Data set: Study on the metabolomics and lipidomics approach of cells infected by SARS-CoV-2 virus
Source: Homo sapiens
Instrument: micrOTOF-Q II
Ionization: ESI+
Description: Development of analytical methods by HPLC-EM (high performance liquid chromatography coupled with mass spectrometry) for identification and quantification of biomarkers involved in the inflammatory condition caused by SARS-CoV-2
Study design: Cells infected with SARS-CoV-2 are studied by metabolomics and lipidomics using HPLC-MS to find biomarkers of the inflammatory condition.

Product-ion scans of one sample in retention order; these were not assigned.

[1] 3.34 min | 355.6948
93.0369 = 17.1;
95.0553 = 13.5;
110.0751 = 100.0;
123.9564 = 13.5;
271.1719 = 19.6;
286.1223 = 20.6;
302.1544 = 19.9;
308.9915 = 10.7;
316.8451 = 11.4;
352.1817 = 9.3

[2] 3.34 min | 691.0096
98.0211 = 20.9;
100.0265 = 17.1;
155.0021 = 17.1;
302.0232 = 24.0;
345.0561 = 17.1;
346.0026 = 62.0;
347.0153 = 38.0;
603.0215 = 39.6;
647.0116 = 100.0;
648.0134 = 36.5

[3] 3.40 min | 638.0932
114.0551 = 2.9;
132.0632 = 21.7;
160.0614 = 5.8;
292.8510 = 2.5;
293.0959 = 100.0;
294.1003 = 15.6;
346.0103 = 2.4;
347.0192 = 7.6;
348.0095 = 3.0

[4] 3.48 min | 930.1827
293.0934 = 100.0;
294.0908 = 64.6;
295.0925 = 38.1;
349.0344 = 31.9;
604.9914 = 31.0;
638.1222 = 27.4;
639.0674 = 29.2;
641.0898 = 55.8;
668.9909 = 35.4;
801.2665 = 23.9

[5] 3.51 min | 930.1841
241.0396 = 15.5;
293.0903 = 100.0;
294.1299 = 16.8;
295.0939 = 14.8;
315.0773 = 21.3;
346.1788 = 24.5;
348.0179 = 25.2;
639.0779 = 20.6;
640.1025 = 30.3;
641.1147 = 43.9

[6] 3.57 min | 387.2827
97.0539 = 11.5;
105.0702 = 9.9;
109.0574 = 40.0;
112.1006 = 14.2;
272.2028 = 12.1;
273.2549 = 10.4;
289.2069 = 11.8;
323.9973 = 11.2;
349.0353 = 11.5;
387.2853 = 100.0

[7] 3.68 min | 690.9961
293.0902 = 49.1;
346.0214 = 72.4;
346.1377 = 33.6;
347.0225 = 83.6;
358.9051 = 37.1;
447.0382 = 35.4;
589.0142 = 31.9;
619.0189 = 37.1;
622.0353 = 31.9;
647.0236 = 100.0

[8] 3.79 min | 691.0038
142.9986 = 21.7;
283.0063 = 25.4;
301.9522 = 24.3;
333.8679 = 29.6;
347.0110 = 43.4;
370.0234 = 21.2;
601.0321 = 21.7;
629.9973 = 31.2;
646.9922 = 100.0;
648.0267 = 42.3

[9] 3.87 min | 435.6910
120.0785 = 100.0;
143.0922 = 69.9;
261.0467 = 50.7;
277.1288 = 61.6;
315.1354 = 60.3;
324.1350 = 58.9;
325.6546 = 67.1;
349.6718 = 89.1;
363.1792 = 74.0;
426.7012 = 54.8

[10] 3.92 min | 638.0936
114.0645 = 2.6;
132.0646 = 13.6;
134.0816 = 2.0;
160.0603 = 3.8;
293.0959 = 100.0;
294.0973 = 11.7;
295.1061 = 2.4;
347.0164 = 6.0

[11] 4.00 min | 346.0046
97.0684 = 15.6;
99.0864 = 9.4;
111.0885 = 18.8;
112.0994 = 41.8;
113.1086 = 8.8;
125.0668 = 4.6;
258.0252 = 25.0;
302.0181 = 100.0;
303.0143 = 16.1;
346.0043 = 17.0

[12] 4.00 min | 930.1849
293.0933 = 100.0;
294.0978 = 37.9;
348.0233 = 42.0;
349.0227 = 18.3;
638.1274 = 33.7;
639.1044 = 51.5;
640.1306 = 38.5;
641.0932 = 27.2;
701.8618 = 22.5;
798.9531 = 14.8

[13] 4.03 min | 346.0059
97.0757 = 25.4;
99.0854 = 13.8;
111.0891 = 46.5;
112.0991 = 100.0;
113.1123 = 13.6;
172.0260 = 14.9;
258.0367 = 17.4;
302.0208 = 91.5;
303.0293 = 21.6;
346.0042 = 25.6

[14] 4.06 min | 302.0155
102.0838 = 100.0;
123.1180 = 48.7;
157.9728 = 20.2

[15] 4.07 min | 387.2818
97.0609 = 57.0;
105.0556 = 26.1;
109.0572 = 100.0;
115.9762 = 31.5;
157.1016 = 25.5;
271.1952 = 30.3;
289.2174 = 21.8;
323.9768 = 20.6;
355.0500 = 18.2;
367.3288 = 17.6

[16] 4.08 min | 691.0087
287.9478 = 27.4;
339.0241 = 24.2;
346.0046 = 84.4;
347.0205 = 54.3;
348.0192 = 29.0;
418.0190 = 25.3;
603.0256 = 50.5;
604.0235 = 26.9;
647.0153 = 100.0;
648.0248 = 54.8

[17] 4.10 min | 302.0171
91.0471 = 8.8;
97.0722 = 5.8;
102.0875 = 100.0;
103.0811 = 4.2;
104.0949 = 11.3;
123.1172 = 6.9;
129.8477 = 5.1;
132.0758 = 9.9;
283.0480 = 6.2

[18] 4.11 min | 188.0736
89.0296 = 18.4;
102.0523 = 57.7;
104.0270 = 14.9;
115.0483 = 100.0;
117.0524 = 73.6;
118.0620 = 51.8;
130.1669 = 18.4;
140.0503 = 24.4;
144.0744 = 19.9;
146.0727 = 18.9

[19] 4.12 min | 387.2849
93.0379 = 33.0;
97.0602 = 100.0;
98.0591 = 39.5;
123.0811 = 31.2;
126.0858 = 42.2;
259.9963 = 37.6;
271.2009 = 80.7;
288.3250 = 36.7;
332.0474 = 35.8;
337.0091 = 37.6

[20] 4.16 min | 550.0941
97.0685 = 19.2;
98.0746 = 25.1;
129.9833 = 18.3;
302.0157 = 59.4;
344.0100 = 16.9;
346.0202 = 100.0;
347.0194 = 30.6;
348.0147 = 30.6;
484.2924 = 14.6;
491.0477 = 14.2

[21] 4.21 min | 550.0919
142.0522 = 15.0;
143.9841 = 23.2;
146.0546 = 27.6;
276.1016 = 15.0;
302.0081 = 54.1;
304.0349 = 17.1;
304.9804 = 16.7;
346.0165 = 83.7;
347.0136 = 100.0;
347.1368 = 15.0

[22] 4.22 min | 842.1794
293.0973 = 100.0;
294.0842 = 8.2;
295.1010 = 17.5;
302.0318 = 7.7;
347.0233 = 24.2;
638.0950 = 22.9;
639.1030 = 49.9;
640.1487 = 14.6;
641.0898 = 10.3;
693.9871 = 9.0

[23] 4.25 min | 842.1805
160.0935 = 14.5;
188.1098 = 10.5;
293.0982 = 100.0;
294.1010 = 57.7;
295.0641 = 15.3;
303.0292 = 21.0;
638.0950 = 31.4;
639.1168 = 69.8;
641.0469 = 12.5;
729.9825 = 10.9

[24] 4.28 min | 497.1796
102.0585 = 8.7;
114.0529 = 5.4;
116.0428 = 5.2;
132.0554 = 13.0;
293.0959 = 100.0;
294.0964 = 44.5;
295.1073 = 5.0;
368.9724 = 6.3;
441.6646 = 6.9;
441.8137 = 5.6

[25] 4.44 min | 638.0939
102.0517 = 4.1;
113.1095 = 2.1;
114.0474 = 2.8;
132.0653 = 19.6;
293.0946 = 100.0;
294.1013 = 11.1;
295.0950 = 4.7;
347.0082 = 17.8;
349.0192 = 3.2;
609.9885 = 2.1

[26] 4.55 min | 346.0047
97.0686 = 22.9;
106.0425 = 9.5;
111.1010 = 12.7;
112.0967 = 100.0;
113.0931 = 10.2;
130.9985 = 10.2;
132.9777 = 16.8;
258.0304 = 10.6;
302.0179 = 63.5;
303.0203 = 56.9

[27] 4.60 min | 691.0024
113.1036 = 40.9;
293.0891 = 33.3;
346.0148 = 33.9;
347.0146 = 50.0;
523.2693 = 24.7;
590.0107 = 22.6;
603.0463 = 47.9;
604.0435 = 47.3;
605.0236 = 31.7;
647.0065 = 100.0

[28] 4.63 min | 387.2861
91.0509 = 17.8;
97.0533 = 28.4;
109.0414 = 10.9;
110.0985 = 10.6;
111.0352 = 16.2;
256.1670 = 19.1;
348.8647 = 12.9;
352.7769 = 10.9;
372.0157 = 13.2;
387.2850 = 100.0

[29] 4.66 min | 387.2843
97.0587 = 58.8;
105.0792 = 16.2;
107.0863 = 17.7;
109.0752 = 16.2;
112.0958 = 16.9;
254.1999 = 12.1;
271.1982 = 37.5;
289.2340 = 12.9;
337.0587 = 16.5;
387.2895 = 100.0

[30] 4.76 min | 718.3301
130.0385 = 12.7;
402.1558 = 15.7;
403.1676 = 10.0;
555.2581 = 17.1;
556.2479 = 11.6;
572.2657 = 32.1;
573.2463 = 14.3;
701.3140 = 9.6;
702.3205 = 9.4;
718.3403 = 100.0
